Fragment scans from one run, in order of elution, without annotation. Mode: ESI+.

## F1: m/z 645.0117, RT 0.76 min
#MZ | norm. int.
101.001 | 52
264.928 | 23
282.975 | 20
293.212 | 24
333.962 | 33
350.071 | 24
394.832 | 28
422.926 | 34
425.813 | 26
513.728 | 24
539.180 | 20
545.985 | 22
588.294 | 34
645.020 | 100

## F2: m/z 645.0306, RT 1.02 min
#MZ | norm. int.
84.015 | 94
368.198 | 53
422.874 | 68
511.052 | 68
521.876 | 62
529.461 | 100
546.803 | 82
578.788 | 47
595.459 | 65
614.936 | 74

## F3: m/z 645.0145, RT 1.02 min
#MZ | norm. int.
192.890 | 31
306.901 | 27
484.969 | 32
531.777 | 21
570.949 | 26
571.135 | 51
594.915 | 38
643.170 | 40
645.005 | 100

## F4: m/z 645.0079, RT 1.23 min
#MZ | norm. int.
173.047 | 26
244.906 | 31
317.909 | 25
323.922 | 24
339.236 | 29
380.916 | 25
422.862 | 56
499.696 | 31
526.174 | 26
528.892 | 28
536.838 | 29
587.147 | 38
638.600 | 32
645.010 | 100

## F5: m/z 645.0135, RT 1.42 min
#MZ | norm. int.
205.932 | 52
221.011 | 46
339.124 | 43
353.920 | 63
436.802 | 54
438.192 | 43
470.798 | 39
515.032 | 52
522.747 | 67
574.683 | 39
575.863 | 39
576.212 | 41
605.495 | 100
607.093 | 70

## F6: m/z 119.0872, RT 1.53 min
#MZ | norm. int.
96.991 | 49
115.006 | 43
119.084 | 100

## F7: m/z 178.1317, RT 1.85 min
#MZ | norm. int.
91.049 | 69
102.963 | 32
119.049 | 100
125.986 | 35
132.006 | 33
150.971 | 36
155.058 | 31

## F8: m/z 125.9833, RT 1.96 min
#MZ | norm. int.
84.039 | 7
84.959 | 100
85.968 | 13
102.944 | 10
102.968 | 18
115.964 | 6
120.979 | 5

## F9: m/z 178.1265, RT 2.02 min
#MZ | norm. int.
119.046 | 100
120.053 | 24
126.973 | 24
132.097 | 20
144.997 | 19
148.946 | 19
149.010 | 19
150.010 | 24
154.938 | 29
155.929 | 21

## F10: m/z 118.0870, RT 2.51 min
#MZ | norm. int.
116.966 | 5
117.053 | 6
117.070 | 18
118.084 | 100

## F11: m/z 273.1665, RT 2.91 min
#MZ | norm. int.
102.969 | 6
123.077 | 7
135.040 | 5
136.096 | 4
182.955 | 8
190.126 | 5
192.882 | 5
222.944 | 7
238.909 | 11
250.950 | 9
250.992 | 7
254.913 | 7
273.166 | 100

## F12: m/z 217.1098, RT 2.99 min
#MZ | norm. int.
80.949 | 73
135.120 | 76
198.183 | 100
203.056 | 58

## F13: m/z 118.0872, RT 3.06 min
#MZ | norm. int.
91.053 | 4
115.055 | 11
118.086 | 100

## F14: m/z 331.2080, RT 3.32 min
#MZ | norm. int.
119.918 | 3
141.125 | 2
144.997 | 2
149.126 | 3
194.934 | 2
236.956 | 3
236.986 | 3
264.909 | 2
286.031 | 2
290.951 | 2
302.943 | 2
309.694 | 2
329.192 | 11
331.210 | 100

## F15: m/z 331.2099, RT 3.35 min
#MZ | norm. int.
170.995 | 9
192.942 | 6
194.909 | 4
219.081 | 4
227.197 | 5
233.095 | 6
285.074 | 9
289.122 | 3
290.960 | 4
314.898 | 7
322.787 | 6
329.134 | 3
329.195 | 28
331.209 | 100

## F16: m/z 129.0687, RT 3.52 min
#MZ | norm. int.
105.955 | 5
129.068 | 100

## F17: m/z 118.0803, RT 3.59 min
#MZ | norm. int.
116.052 | 100

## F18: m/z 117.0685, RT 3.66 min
#MZ | norm. int.
76.922 | 4
102.948 | 4
115.053 | 14
117.068 | 100

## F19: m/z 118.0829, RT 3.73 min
#MZ | norm. int.
91.053 | 7
115.052 | 12
118.086 | 100

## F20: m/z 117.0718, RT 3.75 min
#MZ | norm. int.
74.929 | 8
115.059 | 13
117.069 | 100

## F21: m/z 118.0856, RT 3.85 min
#MZ | norm. int.
108.912 | 5
113.034 | 6
115.049 | 16
118.084 | 100

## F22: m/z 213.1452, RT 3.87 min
#MZ | norm. int.
84.957 | 7
95.014 | 11
99.003 | 6
117.003 | 10
152.987 | 4
166.946 | 9
168.013 | 5
177.002 | 6
188.924 | 4
188.967 | 6
195.120 | 23
201.002 | 5
213.146 | 100

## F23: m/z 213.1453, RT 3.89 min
#MZ | norm. int.
79.034 | 10
134.884 | 5
138.965 | 7
144.000 | 8
149.935 | 10
151.155 | 13
168.009 | 8
187.023 | 10
211.031 | 6
213.147 | 100

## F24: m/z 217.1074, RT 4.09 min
#MZ | norm. int.
80.950 | 5
101.061 | 13
152.900 | 8
158.909 | 7
167.008 | 8
169.050 | 14
171.108 | 7
202.027 | 7
217.104 | 100

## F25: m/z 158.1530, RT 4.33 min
#MZ | norm. int.
102.093 | 6
112.108 | 8
115.955 | 7
119.047 | 10
125.004 | 9
129.068 | 15
131.082 | 8
158.150 | 100

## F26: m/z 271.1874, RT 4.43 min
#MZ | norm. int.
84.957 | 8
118.091 | 9
158.928 | 10
179.069 | 11
192.140 | 5
212.086 | 7
219.081 | 12
255.002 | 8
255.138 | 9
266.914 | 15
271.186 | 100

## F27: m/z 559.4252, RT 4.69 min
#MZ | norm. int.
117.087 | 100
175.133 | 82
177.132 | 11
233.176 | 58
332.846 | 13
367.269 | 11
377.895 | 13
379.055 | 14
412.010 | 12
541.398 | 60
543.343 | 15
543.392 | 13
543.412 | 18
559.420 | 46

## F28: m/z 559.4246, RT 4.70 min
#MZ | norm. int.
115.075 | 15
117.090 | 41
175.101 | 10
175.133 | 96
176.101 | 10
233.172 | 23
234.181 | 10
251.183 | 10
465.776 | 13
541.393 | 100
542.393 | 23
543.395 | 19
544.047 | 11
559.423 | 44

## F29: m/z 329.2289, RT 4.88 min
#MZ | norm. int.
98.982 | 17
114.101 | 10
121.100 | 11
166.077 | 9
168.981 | 15
174.994 | 9
211.852 | 11
233.105 | 10
265.187 | 13
268.977 | 9
283.896 | 9
295.175 | 10
305.095 | 9
329.229 | 100

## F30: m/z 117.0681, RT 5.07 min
#MZ | norm. int.
88.072 | 23
117.068 | 100

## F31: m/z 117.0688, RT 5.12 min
#MZ | norm. int.
116.070 | 13
116.971 | 26
117.070 | 100

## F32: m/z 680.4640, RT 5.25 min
#MZ | norm. int.
136.921 | 11
140.997 | 13
304.993 | 9
385.672 | 16
480.067 | 11
480.755 | 19
537.135 | 14
541.822 | 16
542.126 | 9
559.105 | 10
559.197 | 19
598.015 | 15
641.050 | 11
680.461 | 100

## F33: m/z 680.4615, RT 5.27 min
#MZ | norm. int.
155.068 | 5
258.934 | 5
311.149 | 5
357.142 | 6
375.249 | 4
454.766 | 5
553.247 | 5
594.825 | 6
629.322 | 5
631.400 | 6
634.940 | 7
641.609 | 5
651.019 | 8
680.467 | 100

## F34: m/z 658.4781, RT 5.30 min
#MZ | norm. int.
117.090 | 100
173.115 | 13
175.133 | 60
176.134 | 23
190.999 | 11
233.175 | 25
291.213 | 25
292.220 | 15
317.180 | 11
335.166 | 10
349.258 | 11
605.980 | 10
645.526 | 10
658.488 | 11

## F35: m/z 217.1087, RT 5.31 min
#MZ | norm. int.
117.067 | 52
151.931 | 41
153.972 | 83
158.971 | 67
174.989 | 43
182.124 | 100
193.004 | 48
196.941 | 63
202.029 | 76

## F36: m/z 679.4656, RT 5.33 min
#MZ | norm. int.
151.988 | 4
156.940 | 6
291.926 | 4
328.134 | 4
335.160 | 4
366.874 | 4
397.164 | 4
489.133 | 4
493.145 | 4
545.798 | 5
636.936 | 4
669.647 | 5
676.471 | 5
679.458 | 100

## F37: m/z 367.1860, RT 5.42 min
#MZ | norm. int.
117.088 | 6
123.122 | 9
176.101 | 6
199.169 | 5
202.094 | 8
214.982 | 7
215.164 | 5
252.193 | 5
279.963 | 6
283.850 | 5
329.995 | 5
336.965 | 9
365.179 | 14
367.187 | 100

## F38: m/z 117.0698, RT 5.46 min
#MZ | norm. int.
100.075 | 72
103.017 | 100
113.033 | 77

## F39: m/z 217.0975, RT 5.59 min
#MZ | norm. int.
117.100 | 82
143.038 | 44
149.017 | 87
166.018 | 56
192.923 | 62
194.904 | 54
203.940 | 100

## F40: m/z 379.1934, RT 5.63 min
#MZ | norm. int.
99.077 | 5
136.080 | 7
169.154 | 6
215.145 | 6
219.062 | 5
291.169 | 4
297.142 | 5
309.962 | 5
318.857 | 5
320.129 | 5
350.991 | 6
377.110 | 6
377.155 | 12
379.188 | 100

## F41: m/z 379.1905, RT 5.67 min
#MZ | norm. int.
129.067 | 57
202.935 | 57
217.076 | 57
217.196 | 66
239.147 | 98
249.070 | 52
302.107 | 59
317.074 | 86
319.838 | 68
321.188 | 100
337.208 | 64
338.231 | 84
339.220 | 57
351.179 | 55

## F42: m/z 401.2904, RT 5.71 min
#MZ | norm. int.
129.067 | 7
133.967 | 9
134.919 | 7
153.095 | 6
184.023 | 8
265.143 | 7
271.142 | 6
288.917 | 7
323.202 | 6
330.199 | 8
331.227 | 9
343.091 | 7
382.321 | 9
401.289 | 100

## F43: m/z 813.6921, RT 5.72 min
#MZ | norm. int.
125.000 | 13
184.038 | 14
184.074 | 100
198.992 | 7
209.944 | 9
226.036 | 10
326.961 | 8
359.084 | 8
373.013 | 9
494.935 | 8
615.364 | 8
670.851 | 9
776.456 | 8
813.690 | 30

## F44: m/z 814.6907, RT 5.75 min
#MZ | norm. int.
81.030 | 6
184.076 | 100
186.079 | 6
237.959 | 10
256.924 | 8
379.237 | 7
387.181 | 11
393.169 | 6
469.247 | 10
647.049 | 7
659.124 | 13
752.998 | 14
772.248 | 13
776.969 | 8

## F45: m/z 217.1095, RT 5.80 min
#MZ | norm. int.
152.071 | 6
163.149 | 7
188.853 | 7
217.107 | 100

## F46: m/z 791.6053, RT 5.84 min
#MZ | norm. int.
103.101 | 49
117.087 | 87
122.931 | 48
175.133 | 75
184.073 | 84
233.175 | 43
235.182 | 37
276.815 | 35
291.218 | 43
448.031 | 43
558.689 | 64
605.097 | 37
773.556 | 100
787.672 | 56

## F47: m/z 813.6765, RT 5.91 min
#MZ | norm. int.
166.118 | 7
184.044 | 5
184.074 | 100
185.077 | 6
201.008 | 6
327.323 | 9
425.075 | 7
464.337 | 7
545.289 | 8
575.096 | 9
639.382 | 6
728.820 | 6
785.962 | 6
795.547 | 6

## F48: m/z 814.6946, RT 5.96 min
#MZ | norm. int.
125.000 | 4
150.890 | 5
184.071 | 100
185.074 | 5
186.991 | 4
206.118 | 5
525.930 | 4
574.076 | 5
584.324 | 6
591.009 | 5
693.222 | 5
729.928 | 5
755.045 | 4
814.690 | 12

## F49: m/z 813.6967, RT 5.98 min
#MZ | norm. int.
184.073 | 100
185.078 | 8
186.079 | 3
227.802 | 5
228.993 | 4
257.093 | 3
292.988 | 4
294.222 | 3
333.172 | 4
375.069 | 4
384.990 | 3
455.006 | 3
537.088 | 5
676.017 | 3

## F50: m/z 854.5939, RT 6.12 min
#MZ | norm. int.
80.947 | 100
267.152 | 76
286.825 | 53
313.278 | 67
331.210 | 76
365.029 | 58
369.110 | 53
391.014 | 78
439.161 | 58
451.142 | 58
668.740 | 71
764.072 | 64
811.024 | 53
834.066 | 71

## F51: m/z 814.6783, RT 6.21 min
#MZ | norm. int.
89.061 | 3
124.998 | 8
134.093 | 3
184.073 | 100
185.078 | 8
277.025 | 4
350.947 | 3
361.983 | 2
436.967 | 2
441.031 | 5
481.222 | 2
567.378 | 3
666.850 | 2
795.659 | 3

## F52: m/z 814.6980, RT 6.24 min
#MZ | norm. int.
184.072 | 100
185.073 | 5
483.293 | 2
752.675 | 2
814.687 | 10

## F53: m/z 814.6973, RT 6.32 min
#MZ | norm. int.
115.034 | 3
124.999 | 5
184.072 | 100
185.072 | 12
294.811 | 2
375.742 | 2
432.281 | 2
523.187 | 3
576.777 | 2
687.318 | 2
737.972 | 3
778.090 | 2
810.685 | 4
814.690 | 13

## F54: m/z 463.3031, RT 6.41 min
#MZ | norm. int.
117.091 | 10
172.047 | 6
177.096 | 9
186.085 | 11
269.098 | 14
295.065 | 7
427.662 | 12
431.150 | 8
445.776 | 9
463.298 | 100

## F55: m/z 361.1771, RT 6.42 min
#MZ | norm. int.
95.083 | 7
125.053 | 6
163.074 | 6
163.113 | 8
203.043 | 7
206.093 | 8
250.844 | 6
272.728 | 9
303.176 | 13
307.163 | 8
311.283 | 8
328.276 | 8
329.255 | 6
361.174 | 100

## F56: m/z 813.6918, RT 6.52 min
#MZ | norm. int.
101.062 | 2
124.995 | 4
184.073 | 100
185.076 | 7
769.622 | 2
813.686 | 27

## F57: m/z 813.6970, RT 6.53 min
#MZ | norm. int.
124.999 | 6
184.072 | 100
185.075 | 5
810.451 | 2
811.654 | 3
813.687 | 54

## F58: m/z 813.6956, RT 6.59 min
#MZ | norm. int.
86.096 | 3
124.999 | 3
184.072 | 100
185.076 | 4
795.681 | 2
813.686 | 41

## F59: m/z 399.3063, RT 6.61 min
#MZ | norm. int.
83.018 | 9
164.926 | 6
184.074 | 5
185.074 | 6
254.934 | 6
301.284 | 6
326.069 | 10
339.062 | 5
356.273 | 11
375.020 | 8
379.267 | 6
393.813 | 8
397.226 | 8
399.308 | 100

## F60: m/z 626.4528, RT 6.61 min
#MZ | norm. int.
82.944 | 5
157.119 | 8
245.933 | 5
286.937 | 5
416.965 | 7
457.005 | 8
477.008 | 10
504.362 | 7
540.005 | 6
622.033 | 7
623.031 | 100
624.042 | 15
624.390 | 6
626.446 | 14

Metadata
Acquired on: maXis
Study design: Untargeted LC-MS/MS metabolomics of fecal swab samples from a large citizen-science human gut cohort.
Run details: run type: blank
Study: AmericanGut3K dataset
